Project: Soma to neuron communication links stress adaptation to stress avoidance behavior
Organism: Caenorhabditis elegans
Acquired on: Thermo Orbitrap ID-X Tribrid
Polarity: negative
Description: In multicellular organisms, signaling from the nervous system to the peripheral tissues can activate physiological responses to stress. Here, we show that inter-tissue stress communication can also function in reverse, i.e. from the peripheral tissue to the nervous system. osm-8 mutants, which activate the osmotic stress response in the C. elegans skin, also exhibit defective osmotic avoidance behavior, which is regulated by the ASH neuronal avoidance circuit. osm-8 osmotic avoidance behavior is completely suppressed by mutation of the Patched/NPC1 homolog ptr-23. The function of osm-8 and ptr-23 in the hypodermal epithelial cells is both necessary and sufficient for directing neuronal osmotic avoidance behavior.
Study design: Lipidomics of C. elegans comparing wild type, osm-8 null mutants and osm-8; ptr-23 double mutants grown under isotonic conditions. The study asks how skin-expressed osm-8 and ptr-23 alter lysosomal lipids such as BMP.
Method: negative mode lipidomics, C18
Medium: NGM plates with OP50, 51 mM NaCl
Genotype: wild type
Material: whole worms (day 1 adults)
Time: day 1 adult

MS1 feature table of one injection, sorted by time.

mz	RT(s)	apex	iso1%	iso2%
870.6944	1191	1.3e5	-	-
976.7894	1191	1.1e5	-	-
399.2749	1191	5.1e4	-	-
958.7779	1193	1.1e5	-	-
283.2744	1193	5.1e4	-	-
959.7905	1195	3.4e5	64	-
313.0784	1195	1.8e5	-	-
931.7598	1195	1.6e5	64	-
775.6122	1195	1.6e5	-	-
417.3218	1195	1.5e5	-	-
996.7984	1196	5.4e5	67	32
798.7185	1196	5.4e5	59	-
465.3070	1196	4.1e5	-	-
934.7789	1196	1.6e5	-	-
285.2711	1196	1.3e5	-	-
971.7900	1196	1.2e5	-	-
1007.8223	1196	7.3e4	-	-
877.7126	1196	7.1e4	-	-
982.8175	1196	6.0e4	69	-
341.2694	1196	5.5e4	-	-
1017.8063	1198	1.2e5	-	-
978.7868	1198	9.8e4	-	-
369.2828	1199	1.3e5	-	-
1001.8014	1199	9.2e4	63	-
391.3057	1199	7.5e4	-	-
977.7966	1199	5.3e4	-	-
1034.8146	1201	1.1e5	79	-
1008.8333	1201	8.7e4	53	-
257.2398	1201	8.0e4	-	-
391.2884	1201	7.6e4	-	-
929.7443	1201	7.1e4	-	-
768.7080	1202	3.9e5	54	-
973.8063	1202	2.4e5	55	24
385.3140	1202	8.0e4	-	-
283.2561	1202	7.1e4	-	-
865.7130	1202	5.8e4	-	-
947.7906	1204	2.7e5	62	24
313.0784	1204	1.8e5	-	-
891.7286	1204	1.2e5	55	-
277.1808	1204	1.2e5	-	-
985.8054	1204	9.9e4	55	-
1022.8143	1205	3.8e5	65	22
521.5301	1205	7.5e4	37	-
867.7067	1205	6.9e4	59	-
921.7748	1205	6.3e4	-	-
750.6976	1205	5.8e4	-	-
917.7446	1205	5.8e4	-	-
966.7875	1205	5.2e4	-	-
507.5144	1208	1.9e5	-	-
997.8375	1208	1.0e5	-	-
263.9497	1208	1.0e5	-	-
751.6449	1208	8.3e4	-	-
829.6915	1208	7.4e4	66	-
1003.8171	1208	7.1e4	56	-
701.5936	1208	6.3e4	-	-
948.6918	1208	6.0e4	-	-
943.7597	1208	5.5e4	-	-
995.7902	1208	5.2e4	-	-
992.8036	1210	4.7e5	75	-
961.8062	1210	2.4e5	62	-
782.7239	1210	2.3e5	63	-
971.7905	1210	1.3e5	57	-
812.7344	1210	8.8e4	-	-
879.7288	1210	8.1e4	61	77
955.7597	1211	1.1e5	-	-
935.7905	1211	1.0e5	71	-
968.8039	1211	7.3e4	-	-
314.0098	1211	7.2e4	-	-
283.2745	1211	5.1e4	-	-
1010.8144	1213	3.7e5	66	33
994.8192	1214	4.8e5	64	-
881.4752	1214	3.8e5	-	-
940.5163	1214	2.1e5	-	-
1018.8194	1214	1.4e5	74	-
893.7211	1214	9.3e4	74	-
341.9657	1214	8.8e4	-	-
974.7082	1214	7.1e4	-	-
980.8037	1216	2.5e5	79	-
290.9687	1216	1.6e5	-	-
463.3278	1216	1.1e5	-	-
987.8224	1216	8.3e4	73	30
1036.8299	1216	7.5e4	95	-
391.3146	1216	5.7e4	-	-
949.8047	1216	5.4e4	-	-
905.7441	1217	1.5e5	56	105
969.7756	1217	1.1e5	89	-
1006.8187	1219	1.3e5	67	-
982.8175	1220	1.3e5	66	-
931.7600	1220	6.9e4	42	-
950.7080	1222	7.0e4	-	-
1008.8350	1223	2.1e5	72	25
975.8219	1223	1.6e5	66	-
919.7600	1223	1.1e5	69	62
893.7442	1223	8.2e4	48	74
1024.8297	1225	6.8e4	59	-
961.7494	1226	5.2e4	-	-
831.7075	1228	8.4e4	48	-
857.7229	1229	6.5e4	45	-
907.7596	1229	6.0e4	-	-
766.7285	1230	7.2e4	-	-
935.7338	1232	7.5e4	-	-
1008.8349	1234	1.2e5	69	-
263.9398	1234	7.2e4	-	-
350.0096	1235	1.1e5	-	-
776.6147	1235	8.0e4	-	-
909.5060	1235	7.5e4	-	-
933.7752	1235	7.3e4	72	-
949.7489	1237	2.0e5	75	26
1010.8482	1237	6.5e4	64	-
963.7639	1241	1.1e5	65	-
932.8275	1241	1.0e5	53	25
937.7481	1243	9.2e4	57	-
937.7718	1244	1.0e5	75	-
951.7642	1246	7.6e4	72	-
913.7491	1250	7.1e4	57	-
977.7800	1251	8.3e4	96	22
287.9902	1251	8.0e4	-	-
927.7648	1253	8.7e4	72	25
953.7798	1255	5.4e4	71	20
901.7490	1258	6.8e4	65	-
965.8026	1260	1.0e5	71	-
915.7649	1261	1.2e5	70	31
962.5944	1263	2.0e5	53	15
929.7804	1264	1.3e5	55	-
955.7957	1265	5.7e4	65	22
903.7648	1266	5.1e4	64	21
917.7804	1269	7.6e4	65	28
993.8328	1271	1.1e5	62	21
943.7957	1273	1.4e5	65	28
287.9897	1274	7.2e4	-	-
990.6257	1275	1.1e5	51	17
957.8113	1276	1.1e5	62	-
931.7960	1278	7.1e4	63	21
945.8115	1279	7.4e4	80	21
1021.8644	1281	7.5e4	70	27
971.8271	1284	1.0e5	79	-
1018.6571	1285	9.0e4	72	20
287.9859	1285	5.9e4	-	-
959.8268	1287	7.4e4	72	26
341.1454	1289	5.2e4	-	-
293.1756	1289	3.9e5	-	-
286.0361	1291	6.8e4	-	-
350.0096	1291	2.1e5	14	-
289.9982	1291	1.6e5	-	-
285.9997	1291	3.5e5	-	-
288.0048	1291	5.6e4	-	-
289.0342	1292	1.1e5	-	-
305.9867	1292	8.3e4	-	-
310.2023	1293	2.1e5	-	-
289.9925	1293	1.9e5	-	-
1046.6887	1294	8.4e4	53	17
294.1789	1294	7.8e4	-	-
288.9979	1300	3.8e5	-	-
311.1863	1300	1.2e5	-	-
287.9841	1300	5.8e4	-	-
353.1965	1300	5.1e4	-	-
288.0025	1301	6.2e4	-	-
432.9532	1302	1.2e5	-	-
265.9468	1302	8.7e4	-	-
1223.0459	1302	5.6e4	36	-
292.1917	1303	1.0e5	-	-
474.9639	1303	7.0e4	-	-
1222.0428	1304	7.1e4	-	-
299.2590	1304	5.1e4	-	-
263.9497	1305	2.2e5	-	-
283.2558	1305	5.7e4	-	-
257.2398	1306	6.8e4	-	-
283.2548	1307	6.1e4	-	-
1018.8646	1308	5.2e4	91	-
283.2544	1309	5.6e4	-	-
1304.1664	1310	1.5e5	101	48
1307.1375	1311	6.5e4	101	-
1251.0773	1312	5.7e4	46	-
341.9657	1313	1.2e5	-	-
1250.0736	1313	6.9e4	-	-
385.3141	1314	6.1e4	-	-
372.9715	1316	7.7e4	-	-
290.9687	1317	3.4e5	-	-
391.3056	1318	8.7e4	-	-
283.2552	1318	5.5e4	-	-
297.2797	1320	9.4e4	-	-
369.2828	1323	8.2e4	-	-
301.2171	1323	6.9e4	-	-
417.3218	1324	1.6e5	-	-
285.2711	1325	1.3e5	-	-
283.2745	1325	6.3e4	-	-
283.2542	1328	5.5e4	-	-
277.1808	1328	1.7e5	-	-
507.3540	1328	1.3e5	-	-
299.2015	1331	9.3e4	-	-
390.3127	1332	5.1e5	14	-
346.2596	1332	1.9e5	-	-
283.2547	1332	5.7e4	-	-
325.1842	1332	5.6e4	-	-
391.2884	1333	5.9e4	26	-
283.2560	1334	5.2e4	-	-
297.9891	1337	5.5e4	-	-
283.2561	1344	6.7e4	-	-
389.2917	1346	8.4e4	-	-
311.2954	1354	9.2e4	-	-
283.2547	1355	5.7e4	-	-
292.0249	1359	6.8e4	-	-
283.2559	1361	5.5e4	-	-
311.1685	1375	5.4e4	23	-
283.2543	1379	5.3e4	-	-
283.2558	1382	5.7e4	-	-
451.3246	1387	1.0e5	-	-
283.2560	1397	5.7e4	-	-
283.2552	1403	6.0e4	-	-
683.1007	1418	7.8e4	-	-
255.2364	1420	6.2e4	-	-
283.2555	1421	6.2e4	-	-
283.2547	1429	5.7e4	-	-
265.1479	1430	6.3e4	16	-
283.2547	1431	5.5e4	-	-
283.2602	1442	1.0e5	-	-
463.3456	1443	7.2e4	-	-
419.2388	1463	5.9e4	-	-
283.2560	1464	6.2e4	-	-
387.9556	1466	6.5e4	-	-
255.2362	1472	7.2e4	-	-
283.2554	1478	5.7e4	-	-
337.2359	1491	1.7e5	-	-
265.0481	1498	1.5e5	-	-
365.2670	1508	3.0e5	-	-
255.2362	1509	7.1e4	-	-
283.2559	1510	6.0e4	-	-
365.9559	1512	6.2e4	-	-
392.9748	1512	5.7e4	-	-
283.2560	1519	5.3e4	-	-
255.2363	1522	5.5e4	-	-
285.0355	1529	1.7e5	-	-
283.2558	1529	5.1e4	-	-
362.9814	1540	9.2e4	11	-
452.0160	1547	5.7e4	-	-
280.9786	1548	8.9e4	-	-
283.2560	1549	5.2e4	-	-
366.2704	1555	7.2e4	-	-
367.0384	1562	1.8e5	-	-
447.2700	1564	1.1e5	-	-
390.0004	1567	1.6e5	-	-
307.9976	1569	1.0e5	-	-
613.0477	1579	7.0e4	-	-
373.0102	1580	2.0e5	-	-
472.0035	1580	1.5e5	-	-
455.0133	1580	1.5e5	-	-
537.0165	1580	1.4e5	-	-
399.9792	1580	1.4e5	-	-
449.0415	1580	1.3e5	-	-
369.9970	1580	1.3e5	-	-
554.0066	1580	1.3e5	-	-
619.0197	1580	1.0e5	-	-
531.0447	1580	9.6e4	-	-
485.0238	1580	7.7e4	-	-
444.9844	1580	6.9e4	-	-
255.0485	1580	5.5e4	-	-
715.0379	1581	5.1e5	20	-
797.0408	1581	2.5e5	-	-
291.0073	1581	2.1e5	-	-
481.9824	1581	2.0e5	-	-
317.9766	1581	1.8e5	-	-
839.0287	1581	1.6e5	-	-
480.9847	1581	1.5e5	-	-
398.9817	1581	1.4e5	-	-
391.1970	1581	1.4e5	-	-
299.0060	1581	1.2e5	-	-
403.0208	1581	9.7e4	-	-
350.1606	1581	9.5e4	29	-
567.0062	1581	9.5e4	-	-
465.2338	1581	9.3e4	-	-
449.2390	1581	8.9e4	-	-
321.0178	1581	8.7e4	-	-
636.0094	1581	8.7e4	-	-
701.0222	1581	8.6e4	-	-
477.2340	1581	8.2e4	-	-
562.9880	1581	7.8e4	-	-
419.1919	1581	7.8e4	-	-
489.2703	1581	7.6e4	-	-
433.2440	1581	7.5e4	-	-
402.9998	1581	7.5e4	-	-
477.2704	1581	7.3e4	-	-
485.0029	1581	7.2e4	-	-
381.0090	1581	7.1e4	-	-
475.2545	1581	7.1e4	-	-
463.0121	1581	7.0e4	-	-
649.0092	1581	6.5e4	-	-
389.2178	1581	6.5e4	-	-
491.2495	1581	6.4e4	-	-
535.2761	1581	6.2e4	-	-
489.2340	1581	6.0e4	-	-
493.2288	1581	5.9e4	-	-
563.9857	1581	5.9e4	-	-
294.9869	1581	5.8e4	-	-
521.2602	1581	5.8e4	-	-
449.2025	1581	5.7e4	-	-
403.2335	1581	5.7e4	-	-
519.2809	1581	5.7e4	-	-
437.2390	1581	5.6e4	-	-
493.2652	1581	5.5e4	-	-
567.0269	1581	5.3e4	-	-
523.2759	1581	5.3e4	-	-
297.0953	1581	5.2e4	-	-
509.2603	1581	5.2e4	-	-
355.9949	1581	5.1e4	-	-
593.0203	1583	3.7e5	19	-
675.0232	1583	3.1e5	-	-
757.0261	1583	2.7e5	-	-
511.0172	1583	1.8e5	-	-
407.1920	1583	1.5e5	21	-
316.9787	1583	1.3e5	-	-
799.0144	1583	1.2e5	29	-
395.1919	1583	9.5e4	-	-
379.1971	1583	9.1e4	-	-
481.2290	1583	8.3e4	-	-
453.2339	1583	7.7e4	-	-
463.2183	1583	7.2e4	-	-
445.2441	1583	6.9e4	-	-
400.9769	1583	5.7e4	-	-
451.2181	1583	5.5e4	-	-
459.2232	1583	5.5e4	-	-
320.9970	1583	5.2e4	-	-
318.9742	1583	5.2e4	-	-
535.3122	1583	5.2e4	-	-
427.0185	1586	9.0e4	-	-
509.0217	1586	6.6e4	-	-
446.9542	1587	1.3e5	-	-
345.0154	1587	8.9e4	-	-
528.9573	1587	8.4e4	-	-
364.9511	1587	1.9e5	7	-
282.9482	1588	3.4e5	4	5
260.8732	1589	9.4e4	-	-
276.8745	1589	7.3e4	-	-
342.8762	1589	6.4e4	-	-
256.8656	1589	5.9e4	-	-
272.8832	1590	5.6e4	-	-
358.9458	1591	5.3e4	-	-
283.0286	1593	1.1e5	-	-
365.0315	1593	5.5e4	-	-
288.0305	1593	5.6e4	-	-
